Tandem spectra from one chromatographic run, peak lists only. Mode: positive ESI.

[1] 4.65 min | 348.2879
mz, Relative
81.0729, 484
107.0887, 405
109.1058, 591
125.1010, 396
133.1068, 385
135.1218, 376
149.1388, 999
155.1134, 543
173.1243, 470
180.1098, 715
195.1454, 727
269.1165, 844
277.2269, 552
287.1272, 915

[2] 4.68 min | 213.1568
mz, Relative
79.0564, 139
81.0728, 228
91.0573, 179
93.0733, 158
95.0527, 231
95.0889, 140
105.0383, 999
105.0729, 100
106.0399, 134
107.0893, 172
117.0727, 93
128.9908, 106
131.0902, 120
149.0661, 443

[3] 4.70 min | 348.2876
mz, Relative
81.0731, 513
107.0891, 657
109.1050, 999
119.0903, 470
125.1015, 559
133.1062, 482
149.1373, 867
155.1123, 819
173.1230, 658
195.1469, 701
229.0825, 473
247.0946, 624
277.2285, 618
287.1297, 650

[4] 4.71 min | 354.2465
mz, Relative
95.0895, 144
123.0881, 160
135.0866, 147
138.0968, 174
150.0975, 169
180.1100, 237
185.0557, 190
197.0213, 172
203.0676, 156
247.0905, 185
334.2187, 176
334.2727, 162
352.2301, 480
354.2465, 999

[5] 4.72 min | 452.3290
mz, Relative
110.0746, 72
180.1093, 75
379.3107, 33
388.3110, 62
389.3122, 24
391.3114, 103
392.3130, 26
406.3224, 918
407.3229, 273
408.3340, 116
409.3431, 27
433.2737, 23
449.2695, 51
452.3295, 999

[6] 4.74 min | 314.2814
mz, Relative
95.0891, 34
105.0374, 225
105.0735, 25
109.1067, 23
128.1484, 999
129.1514, 75
149.0656, 460
150.0697, 74
168.1455, 74
186.1574, 21
258.1622, 30

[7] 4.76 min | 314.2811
mz, Relative
83.0884, 42
105.0378, 218
128.1482, 999
129.1518, 82
149.0653, 637
150.0684, 55
168.1439, 126
186.1554, 45
212.1555, 51
227.0697, 79
245.0799, 137
263.0917, 44
273.1124, 50
291.1199, 92

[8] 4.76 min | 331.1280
mz, Relative
79.0574, 35
95.0895, 33
105.0374, 352
107.0892, 41
109.1049, 45
119.0882, 40
133.1065, 45
137.1026, 44
147.1226, 39
149.0660, 999
150.0683, 130
245.0796, 40
291.1221, 46
331.1292, 352

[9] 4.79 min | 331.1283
mz, Relative
81.0735, 26
95.0898, 27
105.0378, 284
106.0404, 32
107.0913, 38
109.1057, 36
119.0900, 28
149.0661, 999
150.0688, 93
161.1071, 27
245.0780, 68
247.0916, 35
291.1201, 36
331.1278, 217

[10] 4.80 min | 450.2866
mz, Relative
97.1046, 149
125.1004, 424
153.0975, 74
171.1084, 313
180.1089, 136
189.1191, 494
227.1368, 813
228.1417, 129
233.0888, 75
245.1479, 999
246.1513, 128
397.2375, 194
415.2481, 163
447.2537, 75

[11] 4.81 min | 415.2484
mz, Relative
97.1050, 639
125.1004, 831
171.1103, 303
189.1201, 338
216.1144, 485
224.1188, 387
227.1359, 302
242.1307, 999
261.1215, 202
288.1376, 884
289.1395, 220
291.1224, 315
412.3317, 192
415.2515, 331

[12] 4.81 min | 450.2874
mz, Relative
97.1046, 113
125.1012, 451
171.1080, 257
180.1091, 138
189.1196, 436
227.1375, 999
228.1399, 144
233.0888, 74
245.1483, 725
246.1519, 92
397.2362, 186
415.2480, 269
416.2523, 64
447.2541, 89

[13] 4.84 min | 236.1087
mz, Relative
97.1044, 143
105.0372, 759
131.0065, 117
153.0289, 290
163.0818, 176
165.0305, 115
171.0394, 621
183.0387, 149
189.0513, 996
199.0717, 152
201.0516, 295
207.0627, 186
209.0567, 560
227.0687, 999

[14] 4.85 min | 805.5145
mz, Relative
148.1179, 211
165.1451, 65
180.1091, 841
181.1121, 100
209.1367, 328
293.1972, 46
305.1980, 452
306.2019, 100
388.2377, 177
501.3258, 179
502.3293, 60
513.3263, 999
514.3295, 347
515.3326, 56

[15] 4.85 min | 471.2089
mz, Relative
180.1095, 111
227.0685, 209
227.1379, 78
233.0873, 91
245.0800, 704
261.1202, 335
263.0905, 802
264.0947, 130
283.0960, 124
301.1074, 726
302.1111, 106
319.1190, 376
469.2929, 73
471.2079, 999

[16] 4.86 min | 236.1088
mz, Relative
105.0374, 504
149.0179, 145
153.0287, 210
163.0834, 107
171.0397, 553
183.0404, 185
189.0507, 747
201.0516, 161
207.0605, 202
209.0566, 321
215.0692, 106
217.0810, 93
227.0686, 999
231.0630, 112

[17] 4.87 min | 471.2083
mz, Relative
180.1098, 148
227.0684, 280
227.1380, 114
233.0883, 215
245.0798, 848
261.1198, 999
262.1242, 176
263.0907, 983
264.0938, 134
301.1076, 759
302.1103, 139
319.1190, 329
469.2878, 155
471.2078, 984

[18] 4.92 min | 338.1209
mz, Relative
94.0679, 92
95.0755, 177
105.0726, 92
107.0879, 74
108.0850, 68
122.1014, 98
123.1210, 73
133.1056, 115
135.1115, 64
150.1337, 999
322.2493, 165
336.2001, 128
336.2673, 72
338.1193, 152

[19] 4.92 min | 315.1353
mz, Relative
95.0887, 108
105.0371, 371
105.0747, 39
112.1171, 35
121.1053, 32
122.1009, 43
123.0852, 40
140.1118, 249
141.1170, 28
149.0654, 999
150.0686, 43
158.1236, 236
159.1240, 39
296.2690, 38

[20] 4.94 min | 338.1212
mz, Relative
94.0679, 84
95.0760, 196
105.0729, 76
108.0853, 67
109.1043, 69
133.1055, 190
135.1090, 73
148.1167, 75
149.0622, 84
150.1339, 999
151.1371, 78
322.2515, 135
336.2002, 95
338.1211, 95

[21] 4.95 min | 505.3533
mz, Relative
109.1058, 19
125.1014, 19
180.1106, 30
191.1143, 28
202.0909, 23
227.1331, 40
245.1466, 28
261.1195, 37
267.1668, 40
283.1665, 24
471.2749, 19
502.3061, 20
503.3150, 171
505.3537, 999

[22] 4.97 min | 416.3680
mz, Relative
147.1224, 42
161.1390, 202
184.1228, 42
230.1302, 89
242.1318, 31
255.2194, 118
256.2266, 34
273.2329, 210
274.2343, 50
288.1376, 28
387.2213, 33
398.3565, 159
399.3577, 66
416.3682, 999

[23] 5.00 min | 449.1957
mz, Relative
125.1014, 36
172.1405, 30
180.1102, 28
233.0898, 22
333.1074, 191
334.1132, 27
379.3179, 22
397.3295, 22
446.2770, 33
446.3428, 62
447.2525, 137
447.2861, 82
447.3347, 38
449.1956, 999

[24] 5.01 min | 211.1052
mz, Relative
77.0413, 71
82.9949, 36
84.9631, 73
91.0592, 36
95.0533, 114
105.0380, 999
106.0409, 35
109.1056, 40
149.0659, 608
150.0701, 39
176.9848, 48
177.0621, 35

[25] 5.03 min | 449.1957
mz, Relative
121.1064, 27
125.1015, 32
147.1228, 31
171.1098, 25
180.1098, 25
227.1393, 37
241.1523, 34
333.1089, 166
334.1101, 31
446.3431, 48
447.2550, 62
447.2949, 70
447.3434, 40
449.1960, 999

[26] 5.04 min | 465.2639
mz, Relative
139.1183, 89
180.1098, 77
217.1521, 88
227.1367, 90
241.1531, 124
245.1496, 90
249.1194, 483
250.1249, 89
259.1653, 109
305.1462, 160
462.3394, 152
463.2841, 400
463.3301, 155
465.2641, 999

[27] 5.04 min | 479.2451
mz, Relative
149.1029, 80
168.1098, 62
180.1101, 144
261.1203, 53
267.1653, 52
444.3246, 45
461.3618, 60
463.3699, 76
476.2477, 51
476.2910, 99
476.3547, 115
477.3025, 469
477.3524, 216
479.2448, 999

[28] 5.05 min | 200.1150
mz, Relative
80.0522, 42
81.0396, 41
106.0691, 193
107.0771, 156
108.0485, 176
109.0564, 999
110.0615, 38
156.9792, 36
158.9775, 41
174.9915, 88
176.9882, 79
185.0907, 49
194.9999, 47
200.1154, 282

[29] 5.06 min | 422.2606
mz, Relative
108.0847, 39
130.0703, 999
131.0734, 88
150.0972, 36
168.1087, 335
169.1116, 40
180.1093, 266
181.1118, 25
275.1865, 22
293.1970, 64
385.3243, 50
419.2566, 39
420.2592, 34
420.3247, 31

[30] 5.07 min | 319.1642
mz, Relative
79.0590, 37
105.0385, 39
105.0733, 43
107.0875, 43
119.0872, 38
149.0647, 43
197.0208, 45
197.1255, 100
221.1470, 87
239.1597, 79
248.1637, 43
317.1839, 62
317.2328, 41
319.1656, 999

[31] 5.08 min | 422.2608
mz, Relative
108.0845, 35
130.0703, 999
131.0736, 100
150.0969, 30
168.1089, 368
169.1123, 52
180.1095, 263
181.1131, 34
275.1855, 21
293.1991, 85
385.3260, 46
419.2582, 49
420.2629, 26
420.3279, 26

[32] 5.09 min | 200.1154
mz, Relative
80.0532, 32
81.0366, 24
106.0688, 152
107.0773, 126
108.0482, 168
109.0565, 999
110.0597, 27
158.9773, 24
167.0800, 34
174.9900, 52
176.9871, 56
184.0837, 22
185.0919, 91
200.1152, 295

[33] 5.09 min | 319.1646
mz, Relative
123.0856, 79
131.0912, 65
149.0644, 74
194.1230, 64
197.1223, 246
212.1396, 122
215.0312, 82
221.1457, 227
230.1527, 150
239.1578, 174
248.1664, 73
261.1192, 62
317.1935, 89
319.1653, 999

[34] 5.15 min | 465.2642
mz, Relative
95.0896, 47
105.0371, 78
109.1060, 55
128.1477, 65
149.0291, 110
149.0658, 439
180.1084, 149
233.0887, 48
245.0871, 71
446.3442, 67
462.2716, 65
462.3405, 113
463.2808, 252
465.2637, 999

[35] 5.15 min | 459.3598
mz, Relative
114.0593, 70
280.2744, 92
298.2863, 999
299.2895, 256
334.2863, 98
351.3139, 135
364.2987, 96
369.3260, 235
370.3281, 91
400.3212, 219
401.3250, 74
412.3212, 102
442.3353, 93
459.3608, 72

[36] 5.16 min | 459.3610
mz, Relative
144.0716, 53
280.2758, 104
298.2865, 999
299.2897, 213
334.2870, 98
351.3142, 141
364.2996, 104
369.3266, 240
370.3298, 61
400.3214, 223
401.3250, 67
412.3221, 95
442.3332, 81
459.3611, 58

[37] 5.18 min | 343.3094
mz, Relative
105.0376, 150
106.0416, 29
109.1056, 22
163.0826, 218
183.1811, 58
209.0706, 24
240.2422, 999
241.2464, 107
295.2221, 43
323.2225, 20
341.2339, 36

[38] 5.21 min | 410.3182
mz, Relative
114.0708, 999
115.0746, 71
209.1264, 102
245.0817, 57
263.0935, 36
292.2044, 43
351.1971, 38
390.3129, 62
392.3023, 58
407.2538, 42
407.3197, 41
408.2678, 69
408.3279, 188
410.3195, 403

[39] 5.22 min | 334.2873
mz, Relative
80.0534, 64
95.0889, 19
97.0674, 11
105.0372, 112
121.0354, 11
134.1029, 21
149.0659, 351
150.0690, 35
165.0614, 29
166.0620, 10
316.2742, 33
317.2231, 9
317.2800, 16
334.2883, 999

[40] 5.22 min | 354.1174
mz, Relative
105.0342, 230
105.0744, 234
107.0909, 275
121.1053, 340
183.1141, 234
197.0197, 282
243.0582, 192
245.0740, 196
259.0942, 378
287.1296, 427
305.1396, 776
351.2256, 396
352.2321, 442
354.1165, 999

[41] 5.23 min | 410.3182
mz, Relative
81.0740, 94
114.0707, 999
125.0999, 114
209.1263, 142
245.0766, 193
263.0917, 270
292.2021, 142
387.1862, 209
390.3147, 245
392.3057, 99
407.3147, 90
408.2600, 125
408.3287, 621
410.3215, 600

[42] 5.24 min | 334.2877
mz, Relative
80.0523, 109
81.0732, 17
95.0901, 21
105.0375, 151
106.0397, 22
107.0897, 18
121.0339, 22
121.1045, 19
134.1012, 22
149.0661, 520
150.0703, 62
165.0607, 19
316.2774, 74
334.2885, 999

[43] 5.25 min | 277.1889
mz, Relative
91.0567, 55
93.0747, 49
105.0386, 52
105.0705, 48
107.0897, 51
133.1089, 50
137.0655, 169
147.1219, 50
215.0283, 48
234.9613, 204
245.0811, 58
274.2895, 47
275.2904, 230
277.1888, 999

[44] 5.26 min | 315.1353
mz, Relative
95.0906, 36
105.0378, 317
106.0423, 36
133.1073, 35
134.1031, 45
137.0657, 63
147.1218, 32
149.0657, 999
150.0706, 47
192.1478, 111
224.0712, 53
228.1539, 49
237.1604, 31
242.0788, 57

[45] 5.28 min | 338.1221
mz, Relative
107.0886, 515
180.1102, 999
215.0305, 330
224.0694, 378
236.2106, 417
242.0819, 457
294.2192, 474
319.2874, 500
322.2139, 740
335.1988, 345
335.2848, 321
336.2353, 757
336.3015, 831
338.1198, 961

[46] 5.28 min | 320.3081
mz, Relative
80.0523, 138
81.0573, 7
95.0897, 12
121.1063, 8
133.1094, 9
167.0285, 7
179.0103, 8
180.1062, 10
193.1502, 10
197.0219, 11
215.0310, 12
247.1053, 7
318.2510, 10
320.3079, 999

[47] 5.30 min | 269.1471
mz, Relative
105.0429, 74
107.0906, 117
123.0492, 81
126.0922, 107
128.9893, 89
147.0034, 144
149.0664, 100
168.1451, 163
197.0177, 127
228.1552, 75
237.1604, 178
245.1160, 80
249.1574, 279
267.1670, 999

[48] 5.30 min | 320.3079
mz, Relative
67.0560, 6
69.0711, 8
80.0527, 121
83.0858, 6
95.0530, 6
95.0920, 7
97.1058, 11
125.1021, 6
149.0660, 6
173.1406, 5
179.0101, 8
197.0194, 9
215.0302, 16
320.3081, 999

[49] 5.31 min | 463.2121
mz, Relative
95.0895, 17
180.1102, 14
233.0901, 34
261.1187, 17
347.1257, 157
348.1275, 42
443.2956, 13
444.3214, 13
446.3458, 25
460.2890, 20
461.2704, 62
461.3029, 82
461.3544, 42
463.2126, 999

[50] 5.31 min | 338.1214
mz, Relative
81.0730, 193
168.1454, 217
180.1096, 999
181.1138, 192
224.0689, 291
242.0802, 296
318.2757, 374
319.2879, 875
320.2958, 204
322.2133, 228
335.2907, 287
336.2367, 187
336.2983, 642
338.1212, 424

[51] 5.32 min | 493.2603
mz, Relative
109.1058, 45
125.1001, 45
133.1083, 43
147.0850, 38
153.0982, 31
165.0992, 32
180.1092, 68
233.0847, 59
261.1223, 31
269.1474, 58
473.3637, 37
490.3611, 102
491.3160, 324
493.2622, 999

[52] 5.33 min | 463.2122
mz, Relative
121.1059, 11
125.1008, 11
149.1035, 12
180.1087, 24
233.0878, 41
243.0939, 26
347.1241, 201
348.1269, 36
460.2861, 12
460.3444, 16
461.2710, 56
461.3070, 64
461.3538, 27
463.2121, 999

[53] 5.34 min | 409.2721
mz, Relative
93.0741, 34
114.0707, 283
114.0950, 23
180.1106, 37
269.1468, 31
360.3040, 23
388.3028, 94
389.3057, 31
390.3138, 62
406.3133, 115
407.1745, 22
407.2593, 165
407.3130, 96
409.2730, 999

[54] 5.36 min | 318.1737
mz, Relative
80.0533, 169
83.0895, 49
105.0386, 80
138.0972, 69
149.0659, 199
150.0706, 108
177.0051, 84
180.1100, 999
181.1122, 149
206.0576, 141
224.0690, 318
240.0665, 75
242.0801, 405
243.0834, 53

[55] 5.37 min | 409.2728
mz, Relative
114.0706, 87
125.1023, 31
180.1078, 45
269.1483, 47
388.3020, 48
389.2388, 26
390.3177, 28
391.3232, 26
406.3096, 69
406.3480, 45
407.2219, 83
407.2579, 173
407.3413, 81
409.2733, 999

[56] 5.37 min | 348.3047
mz, Relative
91.0590, 9
95.0891, 11
121.0941, 31
134.1022, 19
148.1172, 16
180.1100, 140
181.1123, 20
206.0573, 16
224.0691, 27
242.0791, 50
330.2932, 58
331.2940, 15
346.2904, 45
348.3046, 999

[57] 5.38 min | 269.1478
mz, Relative
93.0742, 84
95.0890, 81
105.0393, 121
107.0906, 103
114.1306, 94
140.1121, 190
149.0657, 111
154.1325, 108
201.0565, 94
219.0602, 159
237.0766, 82
249.1596, 237
250.1896, 98
267.1674, 999

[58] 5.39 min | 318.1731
mz, Relative
80.0535, 139
120.0859, 63
121.0945, 50
138.0961, 68
149.0665, 114
150.0700, 110
177.0062, 54
180.1097, 999
181.1141, 84
206.0577, 239
222.0529, 52
224.0689, 448
240.0631, 80
242.0813, 473

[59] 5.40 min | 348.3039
mz, Relative
93.0732, 60
126.0947, 71
180.1098, 999
181.1139, 65
206.0609, 107
222.2296, 79
224.0692, 222
242.0801, 267
293.2245, 67
328.2769, 56
330.2935, 84
331.1439, 66
346.2900, 139
348.3048, 744

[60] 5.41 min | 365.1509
mz, Relative
121.1042, 20
123.0864, 22
136.1028, 22
215.0340, 26
237.0745, 22
238.1886, 34
345.3022, 78
346.2505, 23
346.2966, 22
362.3220, 40
363.2289, 65
363.3159, 999
365.1513, 218

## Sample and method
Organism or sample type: Homo sapiens
Instrument: impact
Study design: Fecal metabolomics of children and adolescents with type 1 diabetes compared with healthy controls. Stool extracts were analysed by untargeted LC-MS/MS, with solvent, resuspension and no-injection blanks and standard mixes as controls.
Material: feces
Method: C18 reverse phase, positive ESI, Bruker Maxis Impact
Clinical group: type 1 diabetes
Extract: methanol-water (1:1)
Title: SEED Grants - - Fecal
Tags: GNPS, SEED Grants, Metabolomics, Fecal
